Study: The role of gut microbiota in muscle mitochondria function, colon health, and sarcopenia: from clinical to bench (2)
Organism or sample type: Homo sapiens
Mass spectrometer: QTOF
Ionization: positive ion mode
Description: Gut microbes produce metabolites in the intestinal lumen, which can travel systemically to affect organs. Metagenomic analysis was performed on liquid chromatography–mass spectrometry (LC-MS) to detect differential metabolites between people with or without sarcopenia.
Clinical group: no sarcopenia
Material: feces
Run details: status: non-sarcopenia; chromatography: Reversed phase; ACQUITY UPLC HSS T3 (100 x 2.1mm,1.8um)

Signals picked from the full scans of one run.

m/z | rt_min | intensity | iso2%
305.2 | 9.97 | 4.3e2 | -
675.4 | 9.97 | 7.9e2 | -
390.3 | 9.98 | 4.8e2 | -
159.0 | 9.98 | 4.2e2 | -
524.4 | 9.98 | 3.7e2 | -
427.2 | 9.99 | 9.0e2 | -
688.5 | 9.99 | 5.5e2 | -
428.4 | 10.00 | 6.2e2 | -
570.9 | 10.00 | 2.5e2 | -
601.4 | 10.01 | 2.7e2 | -
355.2 | 10.03 | 1.1e3 | -
644.5 | 10.03 | 8.4e2 | -
135.1 | 10.03 | 5.3e2 | -
765.3 | 10.03 | 4.5e2 | -
337.1 | 10.04 | 9.1e2 | -
605.4 | 10.04 | 3.4e2 | -
600.5 | 10.05 | 1.3e3 | -
441.3 | 10.06 | 7.8e2 | -
419.3 | 10.06 | 7.1e2 | -
455.3 | 10.07 | 7.3e2 | -
556.4 | 10.08 | 1.6e3 | -
299.3 | 10.08 | 1.4e3 | -
281.2 | 10.08 | 1.2e3 | -
611.3 | 10.08 | 7.4e2 | -
641.5 | 10.08 | 5.2e2 | -
363.3 | 10.08 | 4.2e2 | -
343.2 | 10.09 | 1.4e3 | -
517.4 | 10.09 | 6.7e2 | -
746.5 | 10.09 | 5.4e2 | -
561.4 | 10.09 | 4.5e2 | -
286.1 | 10.09 | 3.8e2 | -
466.2 | 10.11 | 1.5e3 | -
613.3 | 10.11 | 1.2e3 | -
627.3 | 10.11 | 6.1e2 | -
303.2 | 10.11 | 6.0e2 | -
229.1 | 10.11 | 2.9e2 | -
589.3 | 10.12 | 1.9e3 | -
702.5 | 10.12 | 7.7e2 | -
732.5 | 10.12 | 3.5e2 | -
612.3 | 10.12 | 2.9e2 | -
486.3 | 10.12 | 3.1e2 | -
512.4 | 10.13 | 2.2e3 | -
473.3 | 10.13 | 9.4e2 | -
663.4 | 10.13 | 4.5e2 | -
658.5 | 10.14 | 1.4e3 | -
688.5 | 10.15 | 4.3e2 | -
239.1 | 10.15 | 2.8e2 | -
614.4 | 10.16 | 1.5e3 | -
619.4 | 10.16 | 4.0e2 | -
430.3 | 10.16 | 3.4e2 | -
385.3 | 10.16 | 6.8e2 | -
570.4 | 10.17 | 7.3e2 | -
446.3 | 10.17 | 3.8e2 | -
424.4 | 10.18 | 1.9e3 | -
429.3 | 10.18 | 1.4e3 | -
341.3 | 10.20 | 3.7e2 | -
441.4 | 10.20 | 3.4e2 | -
336.3 | 10.20 | 2.5e2 | -
297.2 | 10.21 | 3.6e2 | -
462.4 | 10.21 | 1.7e3 | -
165.1 | 10.21 | 1.5e3 | -
380.3 | 10.21 | 9.2e2 | -
419.3 | 10.22 | 1.8e3 | -
589.3 | 10.24 | 1.2e3 | -
747.5 | 10.24 | 4.2e2 | -
89.1 | 10.24 | 3.2e2 | -
466.2 | 10.25 | 1.3e3 | -
613.3 | 10.25 | 5.3e2 | -
303.2 | 10.25 | 4.1e2 | -
574.3 | 10.26 | 6.4e2 | -
229.1 | 10.27 | 3.1e2 | -
501.4 | 10.28 | 3.3e2 | -
203.0 | 10.31 | 1.3e3 | -
339.2 | 10.31 | 1.0e3 | -
457.3 | 10.31 | 6.4e2 | -
448.4 | 10.33 | 1.4e3 | -
469.3 | 10.33 | 1.3e3 | -
485.3 | 10.33 | 9.9e2 | -
280.3 | 10.33 | 6.9e2 | -
447.3 | 10.33 | 5.9e2 | -
471.3 | 10.33 | 4.5e2 | -
471.3 | 10.33 | 4.1e2 | -
446.3 | 10.33 | 3.9e2 | -
441.3 | 10.34 | 1.4e3 | -
429.3 | 10.34 | 1.4e3 | -
413.3 | 10.34 | 3.7e2 | -
436.3 | 10.36 | 7.5e2 | -
427.4 | 10.36 | 4.2e2 | -
433.3 | 10.37 | 6.0e2 | -
426.3 | 10.37 | 5.0e2 | -
159.0 | 10.37 | 4.2e2 | -
300.3 | 10.39 | 1.5e3 | -
426.3 | 10.39 | 6.9e2 | -
859.5 | 10.40 | 5.6e2 | -
620.3 | 10.40 | 3.7e2 | -
385.3 | 10.40 | 3.1e2 | -
374.3 | 10.40 | 2.7e2 | -
588.3 | 10.41 | 1.0e3 | -
279.2 | 10.41 | 2.6e2 | -
599.4 | 10.43 | 5.3e2 | -
297.2 | 10.43 | 3.2e2 | -
441.3 | 10.44 | 3.4e2 | -
415.3 | 10.44 | 2.9e2 | -
223.2 | 10.46 | 4.7e2 | -
89.1 | 10.46 | 2.7e2 | -
421.3 | 10.47 | 3.7e2 | -
207.2 | 10.47 | 3.2e2 | -
570.9 | 10.47 | 2.6e2 | -
479.3 | 10.48 | 4.3e2 | -
307.2 | 10.52 | 4.9e2 | -
618.4 | 10.52 | 4.3e2 | -
381.3 | 10.52 | 3.0e2 | -
438.4 | 10.52 | 2.9e2 | -
285.2 | 10.53 | 5.6e2 | -
746.6 | 10.55 | 4.5e2 | -
81.0 | 10.55 | 2.5e2 | -
702.5 | 10.56 | 8.2e2 | -
427.3 | 10.56 | 3.5e2 | -
475.3 | 10.56 | 2.6e2 | -
403.2 | 10.57 | 1.4e3 | -
383.4 | 10.57 | 5.3e2 | -
402.2 | 10.57 | 5.0e2 | -
387.2 | 10.57 | 4.2e2 | -
165.1 | 10.57 | 2.3e2 | -
429.3 | 10.58 | 3.4e2 | -
367.3 | 10.60 | 5.7e2 | -
658.5 | 10.61 | 1.6e3 | -
619.4 | 10.61 | 6.5e2 | -
352.3 | 10.61 | 5.7e2 | -
374.3 | 10.61 | 3.5e2 | -
423.4 | 10.62 | 2.7e2 | -
533.4 | 10.62 | 2.4e2 | -
608.3 | 10.63 | 6.1e2 | -
663.5 | 10.63 | 3.9e2 | -
441.3 | 10.63 | 2.9e2 | -
327.2 | 10.63 | 2.9e2 | -
575.4 | 10.64 | 9.2e2 | -
618.4 | 10.65 | 3.5e2 | -
607.3 | 10.66 | 1.5e3 | -
532.4 | 10.66 | 4.0e2 | -
527.4 | 10.70 | 1.3e3 | -
439.4 | 10.70 | 9.5e2 | -
239.1 | 10.70 | 5.4e2 | -
531.4 | 10.71 | 1.2e3 | -
487.4 | 10.72 | 2.1e3 | -
539.4 | 10.73 | 7.3e2 | -
283.2 | 10.73 | 4.0e2 | -
133.1 | 10.74 | 3.4e2 | -
377.3 | 10.75 | 5.6e2 | -
151.1 | 10.75 | 5.2e2 | -
425.3 | 10.76 | 9.5e2 | -
485.3 | 10.76 | 5.0e2 | -
165.1 | 10.76 | 4.3e2 | -
660.3 | 10.76 | 2.8e2 | -
399.3 | 10.77 | 1.7e3 | -
350.3 | 10.78 | 7.5e2 | -
195.1 | 10.78 | 5.9e2 | -
560.4 | 10.78 | 5.4e2 | -
89.1 | 10.78 | 3.9e2 | -
355.3 | 10.79 | 6.3e2 | -
256.3 | 10.83 | 8.7e2 | -
407.3 | 10.85 | 3.6e2 | -
414.3 | 10.85 | 3.6e2 | -
600.4 | 10.89 | 1.7e3 | 21
463.3 | 10.89 | 3.6e2 | -
426.3 | 10.89 | 3.5e2 | -
531.4 | 10.90 | 2.8e2 | -
441.3 | 10.90 | 2.5e2 | -
611.2 | 10.90 | 3.0e2 | -
228.1 | 10.90 | 2.3e2 | -
159.0 | 10.92 | 3.0e2 | -
548.3 | 10.93 | 1.0e3 | -
239.1 | 10.93 | 3.1e2 | -
531.3 | 10.94 | 1.9e3 | -
462.4 | 10.95 | 3.1e2 | -
311.3 | 10.95 | 6.8e2 | -
333.2 | 10.95 | 3.5e2 | -
279.2 | 10.96 | 3.5e2 | -
709.3 | 10.97 | 4.0e2 | -
654.3 | 10.98 | 7.9e2 | -
457.3 | 10.98 | 5.5e2 | -
637.3 | 10.98 | 5.1e2 | -
436.2 | 11.00 | 3.7e2 | -
419.3 | 11.00 | 2.9e2 | -
441.3 | 11.02 | 2.9e2 | -
165.1 | 11.04 | 2.7e2 | -
483.4 | 11.04 | 2.7e2 | -
429.3 | 11.05 | 4.5e2 | -
376.3 | 11.06 | 9.8e2 | -
427.4 | 11.06 | 2.8e2 | -
459.3 | 11.07 | 9.6e2 | -
567.3 | 11.07 | 5.4e2 | -
499.3 | 11.07 | 4.8e2 | -
445.4 | 11.07 | 3.9e2 | -
439.4 | 11.08 | 2.8e2 | -
513.3 | 11.10 | 1.2e3 | -
535.3 | 11.10 | 7.4e2 | -
628.5 | 11.10 | 1.2e3 | -
153.1 | 11.12 | 5.7e2 | -
355.2 | 11.12 | 5.0e2 | -
